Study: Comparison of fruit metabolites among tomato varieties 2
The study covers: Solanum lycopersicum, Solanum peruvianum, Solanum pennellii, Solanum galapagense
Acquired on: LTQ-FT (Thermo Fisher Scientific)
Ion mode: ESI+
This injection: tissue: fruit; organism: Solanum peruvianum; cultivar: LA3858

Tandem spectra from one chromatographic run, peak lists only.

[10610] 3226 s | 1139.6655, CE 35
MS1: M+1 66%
       mz    I(rel)
 879.4086         1
 914.5084         1
1010.6541         4
1053.5294         3
1081.5422       100
1082.6251         3
1111.5736         3
1121.5947        39
1122.6442         1

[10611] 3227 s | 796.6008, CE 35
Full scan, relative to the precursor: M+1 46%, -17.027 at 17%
       mz    I(rel)
 311.3220        16
 337.3313        34
 548.1281        23
 599.5386        43
 617.3759        59
 655.3431        52
 707.0612        17
 737.3759       100
 740.6545        28
 750.5119        27
 751.4199        23
 758.4658        19
 774.9556        20
 778.8712        23

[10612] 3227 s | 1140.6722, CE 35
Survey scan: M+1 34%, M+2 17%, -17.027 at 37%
       mz    I(rel)
 915.5009         2
1010.5632         2
1011.5449         3
1054.5029         2
1081.5813        35
1082.5747       100
1083.5402         3
1111.9677         2
1112.6630         3
1121.5884        11
1122.6237        43
1123.7542         1

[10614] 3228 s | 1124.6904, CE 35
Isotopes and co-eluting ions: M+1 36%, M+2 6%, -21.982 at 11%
       mz    I(rel)
 863.6619         1
 864.5656         2
 899.5394         1
 994.6587         2
 995.6354         7
1038.7366         3
1062.7211         1
1065.7483        21
1066.5884       100
1067.6111         4
1095.9681         1
1096.7715         4
1105.8225         5
1106.6149        24

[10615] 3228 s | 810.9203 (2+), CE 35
       mz    I(rel)
 665.7811         8
 679.8118        30
 680.4617        27
 722.3708         9
 723.0540         9
 736.5634       100
 737.3767        10
 787.8199        10
 788.5792         9
 793.1926         7
1065.3960         7
1164.4836        19
1165.5195         8
1221.4597         7

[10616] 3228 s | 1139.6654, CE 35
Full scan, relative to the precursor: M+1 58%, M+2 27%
       mz    I(rel)
 914.6045         1
1010.5566         4
1053.6709         3
1081.5691       100
1082.5994         4
1111.6685         2
1121.5322        42
1122.6077         1

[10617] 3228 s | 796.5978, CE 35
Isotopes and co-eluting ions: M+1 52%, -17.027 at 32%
       mz    I(rel)
 489.1864        11
 502.5112         9
 553.5156         9
 599.4959        17
 617.4742        53
 655.2241        18
 655.8514         8
 677.4389        10
 737.3864       100
 750.7115        13
 760.8619         8
 768.0672        14
 778.1761        10
 780.1262        13

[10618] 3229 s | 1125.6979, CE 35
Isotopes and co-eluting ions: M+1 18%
       mz    I(rel)
 864.5776         2
 899.5876         2
 995.5857         7
 996.6140         7
1038.5933         5
1039.6766         4
1065.8555        12
1066.6047        99
1067.5934       100
1068.6058         2
1096.5115         4
1097.7195         4
1106.6169        23
1107.5768        26

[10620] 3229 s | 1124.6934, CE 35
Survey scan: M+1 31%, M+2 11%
       mz    I(rel)
 863.4476         1
 864.4119         2
 899.5190         1
 977.5341         1
 994.4706         2
 995.5652         7
1038.6194         4
1062.7480         1
1065.5724        27
1066.5773       100
1067.5383         4
1096.6708         3
1105.7953         8
1106.6492        24

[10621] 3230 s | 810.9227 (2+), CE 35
       mz    I(rel)
 665.7866         9
 666.4876         7
 679.7608        34
 680.4558        22
 722.6450        14
 727.6949         5
 736.5834       100
 737.4099        11
 787.8026         9
 788.4764        13
 793.2215        10
1065.4639         7
1164.5038        18
1165.5369        10

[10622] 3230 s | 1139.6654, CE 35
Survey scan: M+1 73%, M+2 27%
       mz    I(rel)
 914.4414         1
1010.5015         4
1053.5302         2
1081.5577       100
1082.5900         3
1111.6753         2
1121.5531        37
1122.6726         2

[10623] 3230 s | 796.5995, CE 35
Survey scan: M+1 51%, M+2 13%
       mz    I(rel)
 321.3314         9
 502.4357         8
 516.6960         8
 519.1227         7
 553.4993         8
 617.4008        17
 628.4291        12
 655.5639        19
 711.8756         9
 737.2966       100
 737.9836         7
 752.6257         7
 766.1520         7
 787.6885         8

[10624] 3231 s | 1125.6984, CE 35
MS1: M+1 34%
       mz    I(rel)
 865.6047         2
 900.6145         1
 995.5035         3
 996.5164         7
1038.7203         1
1039.7163         3
1063.4980         2
1065.8534         4
1066.8369        31
1067.6345       100
1068.6606         3
1097.6799         4
1106.8507         5
1107.6404        25

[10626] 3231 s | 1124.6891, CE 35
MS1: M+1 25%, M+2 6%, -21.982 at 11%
       mz    I(rel)
 863.6217         1
 864.5913         1
 899.5801         2
 994.5751         3
 995.6461         7
1037.5895         2
1038.6201         3
1062.6504         2
1065.7241        44
1066.6510       100
1067.7474         3
1096.6875         4
1105.7811         9
1106.6760        26

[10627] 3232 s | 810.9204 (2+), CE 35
       mz    I(rel)
 666.0416        10
 680.0474        47
 722.5478        15
 728.1612         5
 736.6254       100
 788.1459        20
 793.2042         7
 994.4255         4
1065.4485         6
1066.4829         4
1164.4913        15
1165.5779         7
1221.4645         5
1222.4983         4

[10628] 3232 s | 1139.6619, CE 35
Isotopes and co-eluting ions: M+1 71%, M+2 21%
       mz    I(rel)
 879.5007         1
 914.6865         1
1010.5327         4
1053.6141         2
1081.5834       100
1082.6038         4
1111.6134         3
1121.6279        37
1122.6580         1

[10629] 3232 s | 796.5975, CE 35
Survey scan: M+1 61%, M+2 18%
       mz    I(rel)
 529.2037        10
 553.5897        60
 554.2937        38
 599.0882        27
 617.5839        30
 655.4809        55
 677.4898        12
 682.3948        17
 736.8154        22
 737.4875       100
 758.4977        13
 761.2582        20
 778.3951        18
 779.4843        30

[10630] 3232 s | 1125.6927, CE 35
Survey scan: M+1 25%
       mz    I(rel)
 864.5311         3
 865.5646         2
 899.5071         2
 995.6591         8
 996.7124         6
1038.6829         3
1039.6848         3
1066.5677       100
1067.5858        98
1068.4379         2
1096.5743         4
1097.6329         4
1106.6163        23
1107.6270        26

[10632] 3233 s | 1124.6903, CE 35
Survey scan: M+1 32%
       mz    I(rel)
 864.4528         2
 899.5098         2
 949.6471         1
 994.5436         2
 995.6155         8
1038.0472         1
1038.6548         3
1062.5715         2
1065.7393        22
1066.6089       100
1067.7263         3
1096.6053         3
1105.7468         3
1106.6422        25

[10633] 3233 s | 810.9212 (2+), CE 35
       mz    I(rel)
 665.8630         9
 666.4893         6
 679.8638        31
 680.4785        24
 722.6055        14
 727.7741         7
 736.5718       100
 737.4128         8
 788.0927        17
 793.1213         9
1065.3894         8
1164.5144        19
1165.5183         7
1221.5555         6

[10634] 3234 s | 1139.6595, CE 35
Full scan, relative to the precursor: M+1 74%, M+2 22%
       mz    I(rel)
 914.4463         1
1010.4468         4
1053.4836         3
1081.5153       100
1082.5693         4
1111.6926         3
1121.5481        37
1122.6100         1

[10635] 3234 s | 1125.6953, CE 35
       mz    I(rel)
 864.4673         2
 899.4589         2
 900.5107         2
 995.6228         5
 996.6338         6
1038.6024         2
1039.6605         4
1066.5883        62
1067.6211       100
1068.4785         2
1096.4625         1
1097.5807         5
1106.6379        13
1107.6184        28

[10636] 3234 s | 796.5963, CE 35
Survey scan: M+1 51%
       mz    I(rel)
 337.2898        11
 347.2242        11
 410.3436        14
 544.0331        14
 548.3013        14
 563.9756        15
 599.6110        18
 613.4669        11
 617.5043        59
 655.3879        39
 656.0714        12
 737.2775       100
 738.1725        12
 778.6241        16

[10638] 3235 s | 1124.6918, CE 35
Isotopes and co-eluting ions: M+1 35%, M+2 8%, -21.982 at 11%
       mz    I(rel)
 863.3895         2
 864.3942         2
 898.5947         2
 899.4600         2
 994.6216         3
 995.5861         7
1038.5679         5
1065.7351        38
1066.6462       100
1067.7074         3
1095.9170         2
1096.7312         4
1105.7375         8
1106.6575        24

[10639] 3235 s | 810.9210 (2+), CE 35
       mz    I(rel)
 666.0269        14
 680.0414        67
 680.8819         8
 722.6042        17
 723.3632         5
 736.5406       100
 737.4120        13
 788.0640        25
 793.3825        11
 994.4099         6
1065.4828         7
1164.5188        18
1165.4983        12
1221.5715        10

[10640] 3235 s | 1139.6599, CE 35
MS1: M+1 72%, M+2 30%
       mz    I(rel)
 914.4572         1
1010.4775         4
1053.5485         3
1081.5248       100
1082.4573         4
1111.6360         2
1121.5564        40
1122.6370         2

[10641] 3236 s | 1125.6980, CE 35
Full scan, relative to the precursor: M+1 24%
       mz    I(rel)
 864.5674         3
 899.6356         2
 995.5906         5
 996.6230         6
1038.6431         2
1039.5277         4
1063.6179         2
1066.5795       100
1067.5812        97
1068.4629         2
1096.7157         3
1097.6622         3
1106.6085        23
1107.6284        26

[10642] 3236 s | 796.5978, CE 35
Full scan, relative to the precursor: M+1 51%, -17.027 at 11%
       mz    I(rel)
 485.5537         9
 500.4377         6
 553.3450         7
 564.3695         7
 599.5208         7
 613.4388         5
 617.6138        34
 634.5969         8
 655.4211        16
 665.4071         6
 737.3482       100
 750.5347         5
 762.8926         9
 787.8093         5

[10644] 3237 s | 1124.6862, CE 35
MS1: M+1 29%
       mz    I(rel)
 863.4136         1
 864.5099         2
 882.4116         1
 949.7395         2
 994.5029         2
 995.5769         7
1038.5566         3
1062.6696         2
1065.7966        32
1066.6327       100
1067.5948         4
1096.5929         4
1105.7904         6
1106.6528        25

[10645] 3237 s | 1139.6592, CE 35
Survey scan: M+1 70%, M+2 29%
       mz    I(rel)
 879.5206         1
 914.5498         2
1010.4664         5
1053.5757         3
1081.5349       100
1082.6150         3
1111.6046         4
1121.6023        37
1122.5699         1

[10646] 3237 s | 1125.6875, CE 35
       mz    I(rel)
 864.4786         2
 865.4841         2
 995.6958         6
 996.6995         7
1038.6592         4
1039.6173         4
1065.9106        10
1066.6146        71
1067.5979       100
1068.6194         2
1096.6307         3
1097.7203         4
1106.6350        19
1107.6355        28

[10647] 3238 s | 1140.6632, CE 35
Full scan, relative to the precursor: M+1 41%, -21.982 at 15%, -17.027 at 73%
       mz    I(rel)
 915.6067         2
1010.6812         2
1011.6050         4
1053.8206         1
1054.6240         2
1078.6611         1
1081.6522        47
1082.5962       100
1083.6772         1
1111.5203         2
1112.7131         3
1121.7797        15
1122.6262        38

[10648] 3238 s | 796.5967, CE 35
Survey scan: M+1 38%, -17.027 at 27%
       mz    I(rel)
 470.4683        11
 517.8267        10
 545.0905        21
 564.6677        16
 605.2852        21
 613.3748        11
 617.5411        61
 655.5809        36
 665.2349        16
 683.4619        11
 715.4169        17
 737.2778       100
 745.2253        11
 750.4317        10

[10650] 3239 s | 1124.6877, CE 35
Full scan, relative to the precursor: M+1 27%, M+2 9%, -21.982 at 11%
       mz    I(rel)
 864.4338         2
 899.4650         1
 949.6715         1
 994.4912         1
 995.5262         7
1038.6635         4
1062.7145         2
1065.7163        19
1066.5903       100
1067.6411         3
1096.7004         3
1106.0692         5
1106.6832        21
1107.7440         1

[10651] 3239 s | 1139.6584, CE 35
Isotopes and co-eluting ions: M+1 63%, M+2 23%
       mz    I(rel)
 914.5790         1
1010.5142         4
1053.6296         3
1081.6178       100
1082.6255         3
1111.5947         3
1121.6195        38

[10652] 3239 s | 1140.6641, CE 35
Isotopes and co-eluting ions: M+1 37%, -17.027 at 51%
       mz    I(rel)
1010.5364         1
1011.4845         4
1054.6885         3
1081.6750        25
1082.5959       100
1083.4795         2
1112.5880         3
1121.6801         9
1122.5415        44
1123.6257         1

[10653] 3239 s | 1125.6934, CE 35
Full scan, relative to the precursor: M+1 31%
       mz    I(rel)
 864.5089         2
 994.9336         1
 995.6305         6
 996.5741         5
1038.6584         3
1039.6753         2
1062.6566         1
1066.5498       100
1067.5983        72
1068.4780         1
1096.5402         3
1097.5952         3
1106.6155        21
1107.6152        19

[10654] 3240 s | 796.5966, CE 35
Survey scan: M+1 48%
       mz    I(rel)
 469.2161        10
 540.5471         6
 560.1909        12
 599.3557         5
 617.5099        22
 623.1078         9
 655.5697        32
 682.7953         6
 737.3083       100
 764.2098         6
 768.3841         9
 773.4303         8
 780.0995        18
 784.4413         5

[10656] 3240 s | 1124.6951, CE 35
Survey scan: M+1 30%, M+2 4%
       mz    I(rel)
 863.6237         1
 864.5712         2
 899.5607         2
 949.7954         1
 994.5852         2
 995.5724         8
1038.6488         4
1062.7112         1
1065.8573        23
1066.6339       100
1067.6729         3
1096.6921         3
1106.0078         5
1106.6772        21

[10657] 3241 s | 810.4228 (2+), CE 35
       mz    I(rel)
 665.9774        11
 680.0618        56
 680.8974         5
 722.5780        13
 727.7255         6
 736.5581       100
 737.4044        10
 787.8508         9
 788.4615        11
 793.2427         8
1065.4758         6
1164.5460        14
1165.4855         9
1222.6007         5

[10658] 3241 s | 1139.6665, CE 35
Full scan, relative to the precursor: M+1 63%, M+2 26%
       mz    I(rel)
 914.4803         1
1010.5385         5
1053.6035         4
1081.4963       100
1082.5050         3
1111.5383         2
1121.5475        38
1122.6201         2

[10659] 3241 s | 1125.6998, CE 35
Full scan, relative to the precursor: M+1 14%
       mz    I(rel)
 865.4624         2
 900.5465         2
 995.8107         4
 996.5947         5
1038.5188         2
1039.6373         4
1063.7083         2
1065.9722         6
1066.8698        51
1067.6703       100
1068.6493         2
1097.6672         4
1106.5642         8
1107.6157        31

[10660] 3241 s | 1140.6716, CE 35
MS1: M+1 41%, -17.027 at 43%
       mz    I(rel)
 915.4755         1
1010.7573         1
1011.6371         4
1054.4918         4
1078.5676         1
1081.7638        23
1082.5997       100
1083.5349         3
1112.6046         2
1121.8206         5
1122.5961        43
1123.6409         1

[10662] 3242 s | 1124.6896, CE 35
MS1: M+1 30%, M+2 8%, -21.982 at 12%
       mz    I(rel)
 864.5940         1
 899.6495         1
 949.6302         2
 967.5116         1
 994.6389         3
 995.5851         7
1038.5817         4
1062.7239         2
1065.7908        31
1066.6401       100
1067.5831         3
1096.5808         3
1105.5879         5
1106.6306        30

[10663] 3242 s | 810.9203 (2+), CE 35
       mz    I(rel)
 666.0302        16
 680.0355        51
 681.0026         5
 722.6376        14
 736.5553       100
 737.3896        11
 788.0554        19
 994.4158         5
1065.3737         7
1066.5071         5
1164.4237        21
1165.5114        10
1221.5089         9
1222.5652         6

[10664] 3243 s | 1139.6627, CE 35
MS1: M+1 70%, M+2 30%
       mz    I(rel)
 879.4120         1
 914.5684         2
1010.6614         4
1053.6481         4
1077.6331         1
1081.5676       100
1082.5763         4
1111.6652         4
1121.6008        37
1122.7444         1

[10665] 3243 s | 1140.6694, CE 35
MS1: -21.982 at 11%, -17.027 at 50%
       mz    I(rel)
 879.3666         1
 914.4122         1
 915.4598         1
1010.5251         3
1011.5269         3
1053.5781         1
1054.5605         2
1081.5956        67
1082.5796       100
1111.5039         2
1112.6272         3
1121.5613        24
1122.5625        41
1123.4971         1

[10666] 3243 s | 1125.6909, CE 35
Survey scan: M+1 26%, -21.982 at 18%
       mz    I(rel)
 865.6079         1
 900.6216         1
 995.8430         2
 996.5981         7
1038.9255         2
1039.6609         3
1063.7476         2
1066.0275         5
1066.8276        17
1067.6101       100
1068.5464         3
1097.7963         3
1106.5044         2
1107.6218        26

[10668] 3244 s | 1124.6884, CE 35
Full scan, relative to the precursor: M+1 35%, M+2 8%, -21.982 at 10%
       mz    I(rel)
 864.5432         2
 899.6936         1
 949.8014         1
 994.8107         2
 995.7084         7
1038.6045         4
1062.6635         2
1065.8344        13
1066.6174       100
1067.6556         3
1096.7778         4
1106.5718        28
1107.7166         1

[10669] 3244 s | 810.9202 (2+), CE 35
       mz    I(rel)
 666.0379        16
 679.7573        30
 680.4835        22
 722.3058         7
 723.0873        10
 736.5368       100
 737.3923        12
 787.8621        15
 788.6181         5
 793.2570         9
1065.4872         9
1164.4801        17
1165.4969        13
1221.5259         6

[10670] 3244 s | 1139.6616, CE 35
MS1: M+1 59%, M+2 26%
       mz    I(rel)
 879.4041         1
 914.5720         1
1010.4879         4
1053.6177         3
1081.5649       100
1082.5006         4
1111.4629         3
1121.5995        42
1122.5231         2

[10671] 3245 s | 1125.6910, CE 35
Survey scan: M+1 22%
       mz    I(rel)
 864.4919         2
 899.4645         2
 995.5786         8
 996.5732         5
1038.6960         3
1039.6615         3
1065.7570         9
1066.6472       100
1067.5745        83
1068.4502         1
1096.5593         4
1097.6704         3
1106.6025        23
1107.5945        22

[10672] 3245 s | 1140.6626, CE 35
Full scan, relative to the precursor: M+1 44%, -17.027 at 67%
       mz    I(rel)
 879.4501         1
 914.5095         1
 915.5746         2
1010.5353         4
1011.5706         4
1053.6575         2
1054.5867         2
1081.5730        86
1082.5970       100
1083.4885         1
1111.7054         2
1112.7480         3
1121.6113        33
1122.5847        39

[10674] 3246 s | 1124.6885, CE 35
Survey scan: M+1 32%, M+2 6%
       mz    I(rel)
 864.5742         2
 899.5959         1
 949.6564         2
 994.8042         3
 995.5811         6
1037.7454         1
1038.6611         3
1062.6649         2
1065.6666        25
1066.6089       100
1067.6792         4
1096.6489         4
1105.6763         5
1106.5867        26

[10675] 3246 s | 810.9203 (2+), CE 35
       mz    I(rel)
 308.2093         7
 666.0641        20
 679.7855        57
 680.4675        41
 722.6281        24
 727.6097        10
 736.2990       100
 736.9835        87
 788.0961        31
 793.1335         8
1065.4673        12
1164.4890        31
1165.5566        21
1221.5061        15

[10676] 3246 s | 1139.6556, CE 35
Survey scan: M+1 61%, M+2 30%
       mz    I(rel)
 914.6567         1
1010.5508         4
1053.5039         3
1081.5302       100
1082.6162         2
1111.6443         3
1121.6041        37
1122.5939         1

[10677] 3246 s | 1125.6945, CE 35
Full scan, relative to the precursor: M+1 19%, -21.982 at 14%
       mz    I(rel)
 864.4668         1
 865.5654         2
 995.6218         3
 996.5946         7
1038.5823         2
1039.5924         3
1063.6857         1
1066.5444        42
1067.5671       100
1068.6184         2
1096.6011         1
1097.7134         3
1106.5411         8
1107.6072        27

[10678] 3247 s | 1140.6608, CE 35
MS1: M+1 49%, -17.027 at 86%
       mz    I(rel)
 914.5225         1
1010.5405         4
1011.5900         3
1053.6587         3
1054.6333         2
1081.6028       100
1082.5837        69
1111.6302         2
1112.6682         2
1121.6311        37
1122.6154        28

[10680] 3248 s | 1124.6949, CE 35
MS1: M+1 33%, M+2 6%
       mz    I(rel)
 864.4951         2
 899.6702         1
 949.7241         2
 994.5737         1
 995.5892         7
1038.6033         4
1062.5455         1
1065.7458        15
1066.6411       100
1067.6709         4
1096.6318         4
1106.5659        30

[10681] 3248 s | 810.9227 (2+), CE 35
       mz    I(rel)
 665.8896         9
 666.6443         4
 679.8738        31
 680.4792        20
 722.6247        12
 727.6245         7
 736.5303       100
 737.5053         9
 788.0333        19
 793.4820         8
1065.4438         9
1164.4639        16
1165.5123         9
1221.5654         7

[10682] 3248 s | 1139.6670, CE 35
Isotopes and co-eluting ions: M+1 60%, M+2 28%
       mz    I(rel)
 914.5558         1
1010.4705         3
1053.6404         3
1081.5857       100
1082.5184         4
1111.5376         3
1121.5668        40
1122.6082         1

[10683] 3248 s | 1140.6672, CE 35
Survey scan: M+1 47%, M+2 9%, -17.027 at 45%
       mz    I(rel)
 879.4869         1
 914.5079         1
 915.5135         1
1010.4805         3
1011.5310         3
1053.5039         2
1054.5044         3
1081.6091        83
1082.5911       100
1083.5966         2
1111.6973         1
1112.6224         3
1121.5767        28
1122.5343        41

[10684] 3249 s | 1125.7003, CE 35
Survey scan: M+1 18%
       mz    I(rel)
 865.5001         2
 899.6193         2
 995.5978         7
 996.6221         6
1038.5726         4
1039.6007         4
1062.8242         2
1066.5905        86
1067.6007       100
1068.5917         2
1096.6604         3
1097.7292         3
1106.6184        18
1107.5917        26

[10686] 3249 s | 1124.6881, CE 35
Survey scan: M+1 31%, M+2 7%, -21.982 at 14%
       mz    I(rel)
 864.5336         2
 899.4136         1
 949.5123         1
 994.7458         1
 995.6147         7
1038.5735         4
1062.7096         2
1065.8199        14
1066.6064       100
1067.6936         3
1096.1379         1
1096.7817         2
1106.5532        28

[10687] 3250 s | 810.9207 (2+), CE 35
       mz    I(rel)
 666.0639        16
 679.7980        33
 680.4800        28
 722.5555        14
 727.6329         7
 736.5698       100
 737.3694        10
 788.0662        18
 793.1974         7
1065.4648         8
1066.5051         7
1164.5398        20
1165.5645        12
1221.4524         8

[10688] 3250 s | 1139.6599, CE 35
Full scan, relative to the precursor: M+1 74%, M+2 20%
       mz    I(rel)
 914.5242         2
1010.5536         4
1053.5352         3
1081.5813       100
1082.7151         3
1111.5531         3
1121.5579        39
1122.5562         1

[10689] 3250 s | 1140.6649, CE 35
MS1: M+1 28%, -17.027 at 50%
       mz    I(rel)
 914.5427         2
1010.5470         4
1011.6646         3
1053.6057         3
1054.5779         2
1081.5323       100
1082.6261        73
1111.5908         2
1112.6755         2
1121.6255        38
1122.6329        28

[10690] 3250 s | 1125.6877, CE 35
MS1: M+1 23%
       mz    I(rel)
 864.5559         2
 900.6245         2
 995.5947         5
 996.5813         7
1038.7859         3
1039.6616         3
1063.7128         2
1066.5710        65
1067.5898       100
1068.5796         3
1096.6357         2
1097.7100         4
1106.5923        13
1107.6655        27

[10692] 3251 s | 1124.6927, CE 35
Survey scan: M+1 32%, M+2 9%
       mz    I(rel)
 863.7761         1
 864.5492         2
 899.5067         1
 949.6094         1
 994.5127         1
 995.6409         8
1038.6661         4
1062.5938         2
1065.7227        22
1066.5916       100
1067.7013         3
1096.7472         3
1105.7878         5
1106.6234        25

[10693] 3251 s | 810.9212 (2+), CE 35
       mz    I(rel)
 666.0255        25
 680.0814        81
 722.6196        26
 727.6640         8
 736.3218       100
 736.9576        86
 788.1266        25
 793.6511        15
 994.4279         8
1065.5000        14
1066.4272         9
1164.4485        29
1165.4948        16
1221.5374        15

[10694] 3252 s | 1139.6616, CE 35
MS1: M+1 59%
       mz    I(rel)
 879.3691         1
 914.4945         1
1010.6011         4
1037.4210         1
1053.6062         3
1077.6627         1
1081.5638       100
1082.5938         4
1111.5090         3
1121.5831        37
1122.5803         2

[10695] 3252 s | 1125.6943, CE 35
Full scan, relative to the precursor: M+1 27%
       mz    I(rel)
 865.3772         3
 899.5963         1
 900.6293         1
 995.5895         3
 996.6239         6
1039.6166         4
1063.7936         2
1066.0935         6
1066.8699        32
1067.6206       100
1068.5312         4
1097.7119         4
1106.7117         5
1107.6306        29

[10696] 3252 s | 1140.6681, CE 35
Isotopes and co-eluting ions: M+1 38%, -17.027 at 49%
       mz    I(rel)
 879.4558         1
 914.4905         1
 915.5564         1
1010.5212         4
1011.5610         4
1053.6125         3
1054.5693         4
1081.5885       100
1082.5688        96
1083.4712         1
1111.5667         3
1112.5876         2
1121.6145        35
1122.6117        40

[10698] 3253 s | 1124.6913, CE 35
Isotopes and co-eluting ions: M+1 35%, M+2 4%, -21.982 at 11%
       mz    I(rel)
 863.5089         1
 864.5186         2
 898.4579         1
 899.6317         2
 949.4756         1
 994.7878         2
 995.5649         8
1038.6661         4
1062.6726         2
1066.0197        30
1066.6622       100
1067.5726         4
1096.6044         5
1106.6287        31

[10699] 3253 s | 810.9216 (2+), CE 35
       mz    I(rel)
 665.8927         9
 666.5429         5
 679.8774        28
 680.5132        20
 722.6396        13
 736.5334       100
 737.3932         8
 787.8411        10
 788.4456         9
 793.4156         8
1065.3965         5
1164.5349        18
1165.5452         9
1221.4948         7

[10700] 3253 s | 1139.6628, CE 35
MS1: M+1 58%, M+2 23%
       mz    I(rel)
 914.3500         1
1010.5486         3
1053.6453         3
1081.5753       100
1082.6492         4
1111.5308         3
1121.5688        42

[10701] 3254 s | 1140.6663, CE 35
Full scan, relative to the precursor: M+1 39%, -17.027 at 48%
       mz    I(rel)
 914.4479         1
1010.5520         3
1011.4818         4
1053.4521         2
1054.5421         3
1078.6311         1
1081.5966        56
1082.5950       100
1083.4419         2
1111.5505         2
1112.5859         4
1121.6104        22
1122.5751        42

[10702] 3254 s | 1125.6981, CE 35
       mz    I(rel)
 900.6292         2
 950.6627         2
 995.6199         3
 996.6134         7
1038.9812         2
1039.7919         4
1063.7380         1
1065.7407         2
1066.7947        28
1067.6604       100
1068.6022         2
1097.6462         5
1106.9277         5
1107.6520        26

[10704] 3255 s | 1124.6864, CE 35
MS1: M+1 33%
       mz    I(rel)
 864.4906         2
 949.5505         1
 994.6538         3
 995.5764         6
1037.7434         2
1038.6869         5
1062.7245         2
1065.7847        38
1066.6342       100
1067.5798         4
1096.0533         2
1096.7083         2
1105.7175         6
1106.6287        28

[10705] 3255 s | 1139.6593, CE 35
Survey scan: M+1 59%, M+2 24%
       mz    I(rel)
 914.4449         1
1010.4951         4
1053.5853         3
1081.5835       100
1082.4717         3
1111.6532         2
1121.5732        39

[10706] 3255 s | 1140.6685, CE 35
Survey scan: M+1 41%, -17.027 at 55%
       mz    I(rel)
 914.5110         1
 915.5374         1
1010.4944         2
1011.6201         4
1053.5812         1
1054.6564         4
1081.5862        66
1082.5792       100
1083.5995         2
1111.4303         2
1112.5498         3
1121.6115        23
1122.5856        42

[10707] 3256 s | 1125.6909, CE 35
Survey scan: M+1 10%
       mz    I(rel)
 864.4791         2
 899.6160         2
 995.5867         5
 996.6639         8
1038.6292         2
1039.6212         4
1066.0532        12
1066.8064        65
1067.6727       100
1096.4961         2
1097.5776         4
1106.0996         2
1106.8523        17
1107.6791        27

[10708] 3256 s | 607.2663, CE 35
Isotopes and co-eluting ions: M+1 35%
       mz    I(rel)
 227.1932         1
 265.1647         2
 363.2071         8
 364.2811         1
 395.2498       100
 396.3039         8
 547.3087         7
 575.3146         3

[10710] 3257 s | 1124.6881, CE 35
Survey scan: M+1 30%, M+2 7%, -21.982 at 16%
       mz    I(rel)
 864.4943         2
 899.5708         2
 994.5646         4
 995.5526         7
1037.5699         2
1038.6501         4
1062.8081         2
1065.6157        56
1066.5985       100
1067.5857         2
1095.6985         3
1096.5917         3
1105.5778        11
1106.6000        25

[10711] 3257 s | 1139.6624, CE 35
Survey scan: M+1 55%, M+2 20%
       mz    I(rel)
 914.4573         1
1010.5199         4
1053.5417         3
1081.5437       100
1082.5043         3
1111.5935         2
1121.5476        37
1122.6167         2

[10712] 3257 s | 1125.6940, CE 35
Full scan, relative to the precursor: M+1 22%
       mz    I(rel)
 864.4871         2
 994.8690         2
 995.6393         7
 996.6521         5
1038.5519         4
1039.6265         3
1062.6185         1
1065.8608        11
1066.6360       100
1067.6312        68
1096.5676         3
1097.6432         2
1106.6458        23
1107.6409        18

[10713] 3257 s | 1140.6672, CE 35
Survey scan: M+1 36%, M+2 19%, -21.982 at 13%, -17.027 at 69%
       mz    I(rel)
 915.5078         1
1010.5610         3
1011.5800         4
1053.6117         2
1054.5862         3
1081.6213        62
1082.5868       100
1083.7363         2
1111.7198         2
1112.5598         4
1121.6497        21
1122.5847        41
1123.6080         1

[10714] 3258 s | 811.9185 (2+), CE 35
       mz    I(rel)
 666.9319        13
 680.5876        55
 681.4752        10
 723.2619        11
 728.3942         6
 736.6852        25
 737.4846       100
 789.0318        21
 794.4631         8
1164.5055         5
1165.5258        10
1166.5029        14
1222.6047         5
1223.7017         6

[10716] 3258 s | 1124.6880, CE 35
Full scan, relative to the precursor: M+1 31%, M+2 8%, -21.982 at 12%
       mz    I(rel)
 864.5186         2
 899.5443         1
 949.5984         1
 994.6511         3
 995.7037         6
1037.7987         1
1038.6625         3
1062.7600         2
1065.6785        26
1066.5966       100
1067.5837         3
1096.6183         4
1105.6682         5
1106.6511        25

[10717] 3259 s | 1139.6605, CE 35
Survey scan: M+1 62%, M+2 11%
       mz    I(rel)
 914.6217         1
1010.4727         4
1053.5929         3
1081.4883       100
1082.4590         3
1111.5820         3
1121.6101        41
1122.5630         1

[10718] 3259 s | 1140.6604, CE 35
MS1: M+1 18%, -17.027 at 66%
       mz    I(rel)
 914.4697         2
1010.5879         4
1011.5933         3
1053.5511         2
1054.5222         3
1081.6146       100
1082.5767        89
1083.4836         2
1111.4358         3
1112.6576         3
1121.6379        34
1122.5773        39
